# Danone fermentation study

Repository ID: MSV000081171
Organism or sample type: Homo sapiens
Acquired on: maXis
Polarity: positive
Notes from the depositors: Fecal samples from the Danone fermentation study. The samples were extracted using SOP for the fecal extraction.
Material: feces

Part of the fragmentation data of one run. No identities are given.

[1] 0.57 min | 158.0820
mass: 79.0443 84.0453 84.0823 103.0718 117.9459 125.0017 134.0238 139.0757 139.1169 158.0829
Height: 0.08 0.08 0.07 0.09 0.07 0.10 0.08 0.07 0.08 1.00

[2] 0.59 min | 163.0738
mass: 95.0502 105.0332 106.0334 110.9936 117.9807 119.0201 128.0752 139.9835 141.0640 163.0748
Height: 0.15 1.00 0.11 0.08 0.09 0.11 0.08 0.08 0.09 0.74

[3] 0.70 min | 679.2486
mass: 337.1049 338.1096 338.9053 364.1174 365.1345 366.1108 366.1422 411.1070 565.1236 573.1479
Height: 0.38 0.10 0.04 0.05 1.00 0.05 0.31 0.05 0.04 0.05

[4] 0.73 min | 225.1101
mass: 127.1108 154.0714 159.0160 161.9353 182.0994 190.9620 192.0921 196.0952 209.1291 225.1105
Height: 0.06 0.07 0.07 0.06 0.07 0.09 0.06 0.05 0.08 1.00

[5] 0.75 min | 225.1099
mass: 137.0264 143.0629 159.9722 161.0653 163.0663 203.2121 206.0838 207.0284 223.0805 225.1113
Height: 0.07 0.06 0.13 0.06 0.07 0.08 0.08 0.06 0.07 1.00

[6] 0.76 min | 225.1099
mass: 83.0828 127.0400 150.9843 161.9725 167.0349 182.9906 200.9787 209.1548 219.9990 225.1096
Height: 0.04 0.04 0.04 0.06 0.04 0.07 0.04 0.04 0.07 1.00

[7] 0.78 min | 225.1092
mass: 105.0407 122.0069 157.0118 168.9920 177.0022 179.1153 191.0566 209.0929 216.0749 225.1102
Height: 0.09 0.09 0.09 0.09 0.10 0.17 0.08 0.09 0.08 1.00

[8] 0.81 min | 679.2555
mass: 177.7844 337.1012 365.0123 365.0563 365.0746 365.1375 365.1789 366.1448 515.5490 517.9188
Height: 0.04 0.37 0.05 0.04 0.05 1.00 0.04 0.14 0.03 0.04

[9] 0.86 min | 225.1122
mass: 99.0295 105.0323 169.0076 172.9448 174.9781 207.0367 208.1001 219.0211 221.0394 225.1096
Height: 0.10 0.10 0.09 0.08 0.10 0.08 0.08 0.08 0.07 1.00

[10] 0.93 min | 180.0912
mass: 85.0664 109.0416 118.0463 125.0893 143.1062 162.0798 163.0471 171.0841 173.0462 180.0898
Height: 0.09 0.15 0.27 0.09 0.10 0.09 0.08 0.96 0.11 1.00

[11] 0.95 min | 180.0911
mass: 118.0449 135.0597 137.0592 143.1061 145.0623 157.9712 162.0820 171.0854 180.0917
Height: 0.07 0.04 0.04 0.05 0.04 0.03 0.08 1.00 0.87

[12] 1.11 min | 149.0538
mass: 77.0415 91.0549 95.0502 104.0086 105.0336 106.0371 117.0400 118.0458 122.0212 126.9449
Height: 0.10 0.12 0.14 0.09 1.00 0.14 0.09 0.11 0.12 0.09

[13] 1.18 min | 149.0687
mass: 83.0468 105.0344 106.0325 120.9778 126.0451 130.0081 132.0007 139.9672
Height: 0.06 1.00 0.04 0.05 0.26 0.05 0.06 0.04

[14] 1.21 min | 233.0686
mass: 105.0348 136.0003 168.9817 180.0016 190.9634 209.0699 215.0342 215.0588 218.0675 225.1349
Height: 1.00 0.49 0.43 0.45 0.47 0.67 0.51 0.47 0.51 0.47

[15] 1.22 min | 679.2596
mass: 106.0086 310.9860 337.1046 338.1095 364.9901 365.1352 366.1411 554.2162 565.4369 569.4607
Height: 0.04 0.04 0.60 0.13 0.05 1.00 0.31 0.05 0.06 0.06

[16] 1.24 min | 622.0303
mass: 201.0809 281.1511 337.1087 368.4326 376.7511 389.0456 395.0951 412.2371 585.9090 622.0281
Height: 0.10 0.13 0.21 0.09 0.10 0.10 0.08 0.11 0.13 1.00

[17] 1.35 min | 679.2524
mass: 277.0957 311.0647 337.1033 338.1122 365.1358 366.1411 367.1344 367.1580 528.0073 556.9930
Height: 0.03 0.04 0.52 0.08 1.00 0.32 0.05 0.06 0.04 0.04

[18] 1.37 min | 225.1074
mass: 110.0679 111.1129 111.9078 150.9796 154.9844 185.0513 192.1087 197.0149 215.0211 220.0150
Height: 0.70 0.89 0.70 0.81 0.81 0.92 0.89 0.78 0.73 1.00

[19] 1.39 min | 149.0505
mass: 74.9680 84.9607 97.0648 105.0337 106.0351 116.9712 126.9925 128.0558 131.0454 147.0446
Height: 0.05 0.06 0.06 1.00 0.13 0.05 0.06 0.06 0.05 0.06

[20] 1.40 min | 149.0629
mass: 104.9578 105.0073 105.0322 106.0371 118.0269 122.0138 132.0038 149.0597
Height: 0.02 0.01 0.14 0.03 0.02 0.02 0.01 1.00

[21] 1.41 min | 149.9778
mass: 88.0111 95.0457 102.9932 105.0093 105.0349 113.9308 116.9644 131.0867 138.0442 149.9776
Height: 0.07 0.06 0.05 0.09 1.00 0.06 0.05 0.07 0.07 0.36

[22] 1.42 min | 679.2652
mass: 328.0082 337.0505 337.1014 338.1078 364.9562 365.1356 366.1447 367.1389 450.0066 563.0438
Height: 0.05 0.05 0.61 0.20 0.05 1.00 0.24 0.10 0.05 0.05

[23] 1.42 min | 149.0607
mass: 105.0330 106.0359 115.0091 130.0074 131.9316 134.0406 149.0592
Height: 0.13 0.03 0.03 0.01 0.01 0.02 1.00

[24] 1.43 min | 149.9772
mass: 105.0337 105.0725 107.0751 110.0074 118.9312 126.9715 128.0171 132.0025 139.0191 149.9766
Height: 0.67 0.07 0.07 0.06 0.10 0.20 0.08 0.09 0.08 1.00

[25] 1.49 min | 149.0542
mass: 77.0364 87.0431 95.0484 104.9203 105.0331 116.9931 130.0812 139.0531 147.0601
Height: 0.06 0.11 0.20 0.11 1.00 0.14 0.09 0.14 0.06

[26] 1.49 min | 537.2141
mass: 223.0940 225.1069 263.0874 337.1065 338.1107 365.1429 416.1562 439.1029
Height: 0.09 0.17 0.03 1.00 0.13 0.05 0.03 0.03

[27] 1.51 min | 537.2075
mass: 121.1347 203.8335 223.0954 224.1044 225.1107 249.1215 327.0304 337.1067 338.1059 427.1208
Height: 0.05 0.06 0.06 0.05 0.28 0.05 0.05 1.00 0.40 0.07

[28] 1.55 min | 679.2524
mass: 337.0657 337.1025 338.1088 365.1361 366.1348 367.1461 446.0419
Height: 0.04 0.31 0.06 1.00 0.22 0.09 0.03

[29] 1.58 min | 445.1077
mass: 149.0321 163.0744 227.0316 287.0917 291.0948 293.0611 293.1570 337.0734 337.1074 445.1096
Height: 0.11 0.12 0.12 0.09 0.14 0.09 0.09 0.09 0.17 1.00

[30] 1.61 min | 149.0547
mass: 97.0076 102.9712 105.0342 106.0215 106.0371 116.0035 122.0594 132.0110 139.9799 140.9429
Height: 0.07 0.06 1.00 0.09 0.14 0.08 0.08 0.12 0.09 0.05

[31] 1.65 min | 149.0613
mass: 84.9648 105.0329 106.0386 110.9440 132.0031 133.0598 137.0531 138.0439 141.0645 149.0595
Height: 0.02 0.12 0.03 0.01 0.01 0.01 0.01 0.03 0.02 1.00

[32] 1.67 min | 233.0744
mass: 100.9903 105.0349 191.0325 196.1158 197.0109 202.0476 209.0124 209.0641 210.1374 233.0772
Height: 0.04 0.15 0.13 0.05 0.04 0.04 0.05 0.14 0.08 1.00

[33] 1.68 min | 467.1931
mass: 139.0386 191.0225 242.0466 255.0632 283.9405 334.1065 337.1045 370.1252 403.0943 467.1895
Height: 0.14 0.11 0.08 0.11 0.08 0.10 0.07 0.08 0.07 1.00

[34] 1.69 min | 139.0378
mass: 93.0333 93.0704 97.0296 115.0410 116.9690 120.0430 121.0519 139.0373
Height: 0.06 0.07 0.07 0.07 0.07 0.09 0.11 1.00

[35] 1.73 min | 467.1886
mass: 87.0709 165.0581 195.0183 197.0149 259.0601 263.0552 373.0889 423.9362 452.1538 467.1932
Height: 0.09 0.09 0.08 0.11 0.11 0.08 0.08 0.08 0.09 1.00

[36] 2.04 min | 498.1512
mass: 115.0439 133.0524 153.0589 184.0714 185.0814 186.0865 277.0691 281.1077 347.1288 498.1517
Height: 0.07 0.08 0.09 0.06 1.00 0.10 0.07 0.07 0.07 0.26

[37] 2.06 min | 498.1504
mass: 133.0502 139.0405 185.0814 186.0781 209.0816 227.0918 281.1054 318.1304 453.1361 498.1510
Height: 0.12 0.07 1.00 0.08 0.09 0.16 0.12 0.07 0.08 0.41

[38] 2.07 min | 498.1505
mass: 133.0515 139.0442 185.0826 209.0820 227.0860 251.1245 299.1119 317.1283 347.1335 498.1558
Height: 0.16 0.11 1.00 0.25 0.11 0.16 0.11 0.12 0.12 0.38

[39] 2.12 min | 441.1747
mass: 203.0310 206.0541 206.1105 277.1153 285.0046 292.0182 308.0599 378.1152 420.1008 441.1767
Height: 0.09 0.11 0.08 0.13 0.09 0.09 0.08 0.09 0.10 1.00

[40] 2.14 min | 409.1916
mass: 107.0479 169.1172 213.0763 251.1261 271.0423 336.8040 338.0927 341.9202 391.1980 392.2064
Height: 0.34 0.35 0.36 0.50 0.41 0.35 0.34 0.47 1.00 0.36

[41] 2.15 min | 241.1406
mass: 86.9751 99.0826 123.0730 135.0850 205.0489 218.0985 222.1274 223.1077 233.0914 241.1382
Height: 0.09 0.10 0.09 0.10 0.09 0.10 0.11 0.14 0.18 1.00

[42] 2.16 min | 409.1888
mass: 111.0587 178.1024 185.0868 230.0652 266.1013 287.0639 365.1483 391.1924 392.2026 409.1931
Height: 0.06 0.05 0.06 0.07 0.06 0.06 0.07 0.30 0.09 1.00

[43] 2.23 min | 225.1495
mass: 99.0374 135.0804 139.1106 149.0101 149.0888 161.0951 163.9403 165.0894 207.1411 208.1513
Height: 0.24 0.23 0.27 0.26 0.35 0.39 0.28 0.33 1.00 0.32

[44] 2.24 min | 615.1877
mass: 293.8880 301.0681 337.1050 338.1093 340.1446 409.1888 413.0989 472.9979
Height: 0.04 0.10 1.00 0.22 0.04 0.03 0.03 0.04

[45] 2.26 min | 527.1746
mass: 220.0711 253.0846 283.1595 293.0682 329.0749 337.1031 383.0707 403.4523 498.5040 527.1699
Height: 0.15 0.11 0.11 0.11 0.13 0.11 0.13 0.11 0.11 1.00

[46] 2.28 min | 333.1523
mass: 106.0363 120.0851 149.0595 150.0616 178.9980 195.0466 215.0223 333.1541
Height: 0.04 0.04 1.00 0.13 0.03 0.03 0.04 0.47

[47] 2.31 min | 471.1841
mass: 85.9281 105.0343 116.0651 123.0447 205.0823 234.0883 259.0433 283.1558 299.0863 471.1850
Height: 0.05 0.05 0.06 0.08 0.06 0.13 0.05 0.07 0.05 1.00

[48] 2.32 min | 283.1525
mass: 151.0402 166.8266 236.1253 239.1362 249.1502 249.2649 265.1367 266.1471 281.1350 283.1516
Height: 0.03 0.02 0.02 0.02 0.02 0.02 0.04 0.02 0.12 1.00

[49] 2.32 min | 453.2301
mass: 145.0565 285.0553 286.1150 331.0714 334.1041 355.0941 409.0533 435.2244 436.2440 453.2289
Height: 0.05 0.05 0.05 0.08 0.08 0.05 0.06 0.30 0.06 1.00

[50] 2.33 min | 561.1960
mass: 233.0778 337.1072 338.0879 346.1070 389.0830 451.0544 466.1204 497.1046 499.0143 535.1935
Height: 0.63 1.00 0.49 0.43 0.42 0.40 0.42 0.40 0.45 0.42

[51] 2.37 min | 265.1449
mass: 123.0819 183.0012 186.0911 211.1142 214.9498 219.1014 230.1616 237.7769 249.0405 249.1145
Height: 0.76 0.71 0.73 0.76 0.76 0.69 0.76 0.84 0.69 1.00

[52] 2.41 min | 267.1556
mass: 85.0835 143.0874 195.0276 205.0377 207.1466 211.0984 221.1196 249.1441 251.1295 267.1574
Height: 0.03 0.03 0.03 0.03 0.03 0.03 0.03 0.06 0.04 1.00

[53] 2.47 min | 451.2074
mass: 134.1023 167.0701 207.0903 233.0755 239.1248 267.1597 347.1485 421.1933 435.1341 435.2275
Height: 0.47 0.41 0.36 0.40 0.99 0.64 0.39 1.00 0.49 0.35

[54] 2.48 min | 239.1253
mass: 135.0847 163.0744 181.0622 181.1227 194.0649 220.1074 221.1221 231.0623 234.9693 239.1259
Height: 0.02 0.08 0.03 0.04 0.03 0.03 0.02 0.02 0.03 1.00

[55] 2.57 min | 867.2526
mass: 156.0110 157.0131 249.1124 267.1265 285.0207 286.0242 287.0176 288.0186 605.2117 606.2260
Height: 0.52 0.05 0.19 0.08 1.00 0.13 0.48 0.04 0.05 0.04

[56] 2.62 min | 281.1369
mass: 120.0563 137.0600 139.0359 157.0257 165.0911 227.0233 233.0631 251.1231 254.0521 281.1370
Height: 0.04 0.05 0.05 0.03 0.05 0.03 0.05 0.14 0.03 1.00

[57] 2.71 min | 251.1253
mass: 97.0661 123.0411 123.0797 173.1358 210.0989 220.1341 221.0579 227.0514 249.1144 251.1274
Height: 0.07 0.08 0.12 0.07 0.07 0.07 0.07 0.08 0.10 1.00

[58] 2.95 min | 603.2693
mass: 209.0453 227.0592 245.0688 263.0799 264.0849 415.1646 416.1694 433.1767
Height: 0.04 0.08 0.34 0.41 0.05 1.00 0.16 0.05

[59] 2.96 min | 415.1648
mass: 151.0378 163.0383 189.0493 209.0442 227.0598 245.0692 246.0731 263.0788 413.1653 415.1638
Height: 0.05 0.11 0.06 0.05 0.24 0.66 0.08 0.78 0.07 1.00

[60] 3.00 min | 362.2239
mass: 89.0597 102.0698 124.0806 133.0858 146.0932 155.0974 163.0752 177.1108 199.1332 221.1384
Height: 1.00 0.31 0.20 0.94 0.14 0.19 0.46 0.30 0.12 0.12

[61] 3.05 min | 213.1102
mass: 124.0751 125.9863 136.1216 145.0007 161.0929 165.0530 166.1237 177.1284 202.0613 213.1087
Height: 0.06 0.06 0.07 0.06 0.08 0.06 0.08 0.12 0.10 1.00

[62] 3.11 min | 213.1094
mass: 105.0336 106.0365 107.0403 149.0598 150.0628 151.0651 213.1105
Height: 0.32 0.29 0.04 0.44 1.00 0.08 0.10

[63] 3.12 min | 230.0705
mass: 105.0332 149.0585 150.0625 163.0289 179.0017 181.0380 197.0129 215.0226 225.0637 230.0707
Height: 0.56 0.15 0.13 0.07 0.10 0.07 0.22 0.34 0.07 1.00

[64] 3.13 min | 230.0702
mass: 105.0334 149.0594 150.0627 179.0020 181.0387 197.0122 207.0539 215.0228 225.0643 230.0709
Height: 0.51 0.17 0.09 0.09 0.07 0.19 0.05 0.40 0.09 1.00

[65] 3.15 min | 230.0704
mass: 105.0337 149.0601 150.0618 163.0294 181.0394 197.0133 207.0560 215.0232 225.0651 230.0709
Height: 0.52 0.22 0.10 0.07 0.06 0.24 0.07 0.50 0.11 1.00

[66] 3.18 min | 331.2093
mass: 105.0333 149.0597 150.0629 215.0219 229.0815 230.0716 247.0858 267.0569 329.1920 331.2074
Height: 0.05 1.00 0.07 0.05 0.04 0.08 0.03 0.03 0.08 0.99

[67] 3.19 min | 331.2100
mass: 149.0593 150.0647 215.0207 313.1204 329.1942 331.2095
Height: 1.00 0.06 0.05 0.04 0.12 0.68

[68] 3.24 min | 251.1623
mass: 102.9915 124.0850 151.0782 159.1058 162.1266 180.0525 191.0318 208.1346 247.0861 251.1592
Height: 0.09 0.08 0.08 0.08 0.08 0.08 0.08 0.08 0.07 1.00

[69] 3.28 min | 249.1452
mass: 97.0709 101.0583 163.1124 172.0832 191.1130 197.0166 198.0613 202.0423 215.0237 227.0882
Height: 0.46 0.33 0.37 0.54 0.32 0.52 0.37 0.30 1.00 0.38

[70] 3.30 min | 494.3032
mass: 80.0553 87.0430 89.0594 102.0687 124.0799 133.0871 155.0997 177.1122 199.1252 233.0807
Height: 0.17 0.18 1.00 0.22 0.20 0.77 0.31 0.46 0.30 0.18

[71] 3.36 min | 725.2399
mass: 175.0714 181.0515 205.2457 281.0551 344.1232 383.1501 528.1710 534.7022 722.3735 725.2421
Height: 0.11 0.23 0.16 0.10 0.15 0.14 0.14 0.11 0.12 1.00

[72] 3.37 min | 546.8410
mass: 89.0604 133.0846 177.1134 188.1048 221.1397 233.0800 233.1211 265.1660 337.1050 338.1067
Height: 0.17 0.30 0.20 0.08 0.11 0.21 0.09 0.08 1.00 0.19

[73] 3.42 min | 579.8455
mass: 89.0607 133.0865 153.0864 177.0563 267.1553 337.1032 365.1316 366.1298 571.3254 571.8324
Height: 0.64 0.72 0.42 0.40 1.00 0.88 0.69 0.66 0.41 0.76

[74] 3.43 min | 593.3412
mass: 89.0591 133.0856 134.0908 177.1107 221.1431 232.1267 243.1521 337.0996 365.1339 593.3370
Height: 0.86 1.00 0.27 0.31 0.36 0.24 0.28 0.36 0.22 0.62

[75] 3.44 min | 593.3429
mass: 89.0592 111.0740 133.0886 166.0903 177.1114 210.1177 221.1356 232.1301 345.1781 593.3356
Height: 0.67 0.23 1.00 0.33 0.37 0.27 0.34 0.22 0.29 0.58

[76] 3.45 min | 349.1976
mass: 107.0874 190.1196 298.1799 313.1639 313.2336 313.2570 329.1646 347.1158 347.1828 349.1969
Height: 0.05 0.04 0.04 0.07 0.05 0.05 0.05 0.04 0.10 1.00

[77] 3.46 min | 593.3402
mass: 87.0452 133.0882 166.0911 285.1675 337.1058 343.1657 344.1692 345.1745 469.2561 593.3319
Height: 0.21 0.28 0.25 0.20 0.34 0.58 0.71 0.39 0.18 1.00

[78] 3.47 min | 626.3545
mass: 133.0869 344.1714 468.2471 469.2537 593.3300 594.3364 615.3557 623.8713 624.3751 626.3499
Height: 0.14 0.14 0.22 0.15 0.31 0.17 0.10 0.11 0.19 1.00

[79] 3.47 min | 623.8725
mass: 133.0863 343.1596 344.1769 468.2494 469.2537 593.3346 594.3362 615.3582 622.0294 623.8773
Height: 0.17 0.18 0.40 1.00 0.19 0.64 0.43 0.38 0.46 0.45

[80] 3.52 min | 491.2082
mass: 107.0500 177.0578 186.0619 195.0694 221.0489 239.0607 334.1340 342.1291 343.1391 491.2068
Height: 0.30 0.08 0.09 0.23 0.15 0.16 1.00 0.08 0.10 0.13

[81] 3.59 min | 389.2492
mass: 93.0711 130.0436 149.0250 217.0813 273.1505 286.1320 338.1035 367.1292 387.2370 389.2528
Height: 0.04 0.04 0.09 0.16 0.05 0.04 0.08 0.04 0.07 1.00

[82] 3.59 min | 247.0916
mass: 107.0472 167.0199 177.0104 192.0896 194.0444 203.1002 214.0959 215.0226 231.1716 247.0947
Height: 0.10 0.09 0.12 0.09 0.11 0.13 0.12 0.12 0.12 1.00

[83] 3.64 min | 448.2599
mass: 123.0473 215.0262 227.1253 293.2080 322.1697 323.1749 393.2356 430.3312 433.2599 448.2612
Height: 0.13 0.13 0.14 0.14 0.21 0.64 0.17 0.40 0.13 1.00

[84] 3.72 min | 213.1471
mass: 106.0350 135.1110 136.1141 138.0367 150.0643 166.1194 176.1536 195.1229 209.9456 213.1461
Height: 0.11 0.17 0.09 0.10 0.27 0.17 0.11 0.10 0.12 1.00

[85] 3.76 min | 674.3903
mass: 257.1273 337.1044 343.1654 365.1357 423.2157 424.2236 425.2321 549.3094 550.3159 674.3919
Height: 0.04 0.05 0.06 0.10 0.05 0.24 0.05 0.19 0.07 1.00

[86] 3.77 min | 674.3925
mass: 257.1280 258.1318 337.1039 365.1374 423.2121 424.2232 425.2231 549.3080 550.3112 674.3910
Height: 0.09 0.04 0.05 0.15 0.08 0.22 0.04 0.29 0.08 1.00

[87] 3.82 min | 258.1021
mass: 106.0364 160.9865 163.0757 164.0759 179.0038 196.2218 216.0264 225.1564 238.0867 255.0455
Height: 0.48 0.36 1.00 0.73 0.42 0.36 0.43 0.35 0.59 0.36

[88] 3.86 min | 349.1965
mass: 133.0620 149.0582 151.0381 273.1894 287.8829 293.2151 309.2094 347.1409 347.1761 349.1955
Height: 0.10 0.09 0.10 0.09 0.10 0.09 0.11 0.12 0.10 1.00

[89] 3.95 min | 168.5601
mass: 105.0332 106.0377 115.0074 130.9994 133.0161 147.0086 151.0256 151.0687 157.0509 166.0573
Height: 1.00 0.12 0.06 0.04 0.11 0.05 0.06 0.06 0.32 0.71

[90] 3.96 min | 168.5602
mass: 105.0335 131.0025 146.9754 149.0110 150.0131 150.0986 151.0295 151.0850 157.0513 166.0546
Height: 1.00 0.06 0.05 0.05 0.05 0.04 0.11 0.04 0.31 0.38

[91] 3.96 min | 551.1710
mass: 179.0018 197.0112 215.0236 295.0859 313.0504 313.0969 331.0618 333.0606 515.1938 551.1711
Height: 0.25 0.32 0.46 0.28 0.23 0.49 1.00 0.40 0.83 0.33

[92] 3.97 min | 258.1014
mass: 105.0334 163.0743 164.0789 179.0016 197.0117 197.0828 206.0881 209.0663 215.0228 258.1006
Height: 0.22 0.18 0.18 0.21 0.37 0.26 0.11 0.10 0.57 1.00

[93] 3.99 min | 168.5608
mass: 95.0481 105.0332 106.0376 115.0090 133.0189 135.0579 149.0139 157.0541 159.0694 166.0557
Height: 0.09 1.00 0.16 0.06 0.08 0.06 0.05 0.21 0.07 0.54

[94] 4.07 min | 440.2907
mass: 164.1117 166.0864 244.1201 255.1846 287.1226 315.2082 316.2138 438.1740 438.2596 440.2949
Height: 0.04 0.04 0.05 0.08 0.04 0.94 0.16 0.05 0.04 1.00

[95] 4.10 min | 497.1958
mass: 117.0680 175.1121 259.0921 261.1108 262.1146 437.1842 495.2832 497.1971
Height: 0.04 0.03 0.15 1.00 0.05 0.06 0.03 0.32

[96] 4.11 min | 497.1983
mass: 117.0705 175.1116 259.0949 260.1006 261.1089 262.1117 295.1004 377.1573 437.1764 497.1998
Height: 0.19 0.08 0.69 0.12 1.00 0.16 0.05 0.16 0.10 0.96

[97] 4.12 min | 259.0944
mass: 258.9119 259.0935
Height: 0.01 1.00

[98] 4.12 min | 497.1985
mass: 175.1142 259.0944 260.0963 261.1103 262.1123 497.2016
Height: 0.03 1.00 0.12 0.41 0.06 0.19

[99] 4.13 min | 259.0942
mass: 259.0211 259.0938
Height: 0.01 1.00

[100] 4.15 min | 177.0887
mass: 131.0055 137.0963 141.0905 151.0750 152.9795 167.0217 169.0148 172.9476 173.0116 177.0902
Height: 0.15 0.10 0.09 0.08 0.09 0.07 0.07 0.12 0.12 1.00

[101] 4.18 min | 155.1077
mass: 81.0304 95.0479 97.0327 109.1007 137.0947 155.1067
Height: 0.05 0.07 0.03 1.00 0.30 0.29

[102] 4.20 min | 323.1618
mass: 107.0487 155.1054 171.0711 178.9993 192.1429 247.1457 256.1158 321.1735 321.2029 323.1607
Height: 0.15 0.06 0.10 0.05 0.06 0.06 0.06 0.08 0.09 1.00

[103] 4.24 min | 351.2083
mass: 81.0348 107.0446 135.0863 140.0820 164.1089 249.0155 251.1243 271.2159 302.9120 349.1986
Height: 0.38 0.34 0.40 0.34 0.35 0.34 0.39 0.48 0.41 1.00

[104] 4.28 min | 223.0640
mass: 85.1012 135.0465 149.0130 193.1957 202.0782 202.1058 209.0119 210.0119 219.0236 223.0646
Height: 0.05 0.09 0.06 0.06 0.06 0.10 0.06 0.07 0.05 1.00

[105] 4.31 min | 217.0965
mass: 105.0205 105.0339 106.0393 133.0770 135.0570 186.0495 195.0533 204.0532 215.0264 217.0989
Height: 0.06 0.16 0.06 0.05 0.04 0.05 0.22 0.08 0.09 1.00

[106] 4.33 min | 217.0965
mass: 105.0320 110.1041 132.0455 138.0671 156.9984 179.0049 197.0129 204.0505 215.0212 217.0989
Height: 0.41 0.07 0.09 0.07 0.15 0.10 0.26 0.09 0.13 1.00

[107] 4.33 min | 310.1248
mass: 100.0207 116.0164 118.0311 166.9565 184.9678 197.9996 205.1233 223.0187 293.2122 310.1236
Height: 0.30 0.29 0.40 1.00 0.27 0.06 0.07 0.16 0.14 0.38

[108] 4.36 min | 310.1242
mass: 100.0197 116.0161 118.0316 166.9557 184.9647 189.1161 197.9986 223.0175 293.2115 310.1243
Height: 0.65 0.47 0.51 1.00 0.19 0.14 0.19 0.16 0.30 0.37

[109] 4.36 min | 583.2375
mass: 201.1253 267.1585 337.1057 343.1523 403.1787 463.1938 523.2118 524.2172 581.3647 583.2408
Height: 0.08 0.10 0.10 0.07 0.15 0.15 0.22 0.12 0.08 1.00

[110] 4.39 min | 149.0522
mass: 105.0334 106.0364 117.0221 121.0259 122.0186 128.0167 137.0655 140.9520
Height: 1.00 0.10 0.13 0.10 0.07 0.09 0.10 0.09

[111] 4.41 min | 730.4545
mass: 313.1919 337.1063 401.0694 420.2666 421.2851 480.2897 481.2867 605.3704 606.3659 730.4588
Height: 0.14 0.06 0.06 0.06 0.05 0.21 0.09 0.27 0.16 1.00

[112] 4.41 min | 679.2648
mass: 143.1081 295.1421 337.1043 338.1055 339.1162 347.1773 353.2326 365.0499 365.1382 366.1453
Height: 0.06 0.04 0.43 0.12 0.05 0.04 0.04 0.06 1.00 0.31

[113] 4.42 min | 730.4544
mass: 313.1922 315.2003 337.1086 415.2635 479.2797 480.2849 605.3674 606.3809 670.2814 730.4541
Height: 0.09 0.03 0.05 0.03 0.05 0.09 0.21 0.05 0.04 1.00

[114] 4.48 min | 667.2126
mass: 337.1051 338.1059 353.0996 354.1056
Height: 0.40 0.09 1.00 0.17

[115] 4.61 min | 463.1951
mass: 123.1068 209.1147 256.1796 341.1594 347.1391 357.2343 361.1943 417.1852 456.8137 463.1973
Height: 0.13 0.11 0.09 0.13 0.10 0.11 0.09 0.15 0.10 1.00

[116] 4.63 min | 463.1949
mass: 150.1094 197.2097 286.1254 293.1781 301.0241 347.1132 379.1122 460.2719 461.2565 463.1920
Height: 0.03 0.03 0.03 0.03 0.03 0.11 0.03 0.03 0.06 1.00

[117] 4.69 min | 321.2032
mass: 136.1205 167.0947 193.0537 244.1141 248.0580 249.1551 291.1136 319.1163 319.1883 321.2043
Height: 0.09 0.12 0.15 0.09 0.09 0.10 0.09 0.14 0.12 1.00

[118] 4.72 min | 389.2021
mass: 149.0569 154.0048 163.0100 182.0317 191.0375 210.0683 238.0972 266.1290 267.1242 321.1184
Height: 0.29 0.19 0.18 0.19 0.20 0.34 0.68 1.00 0.16 0.15
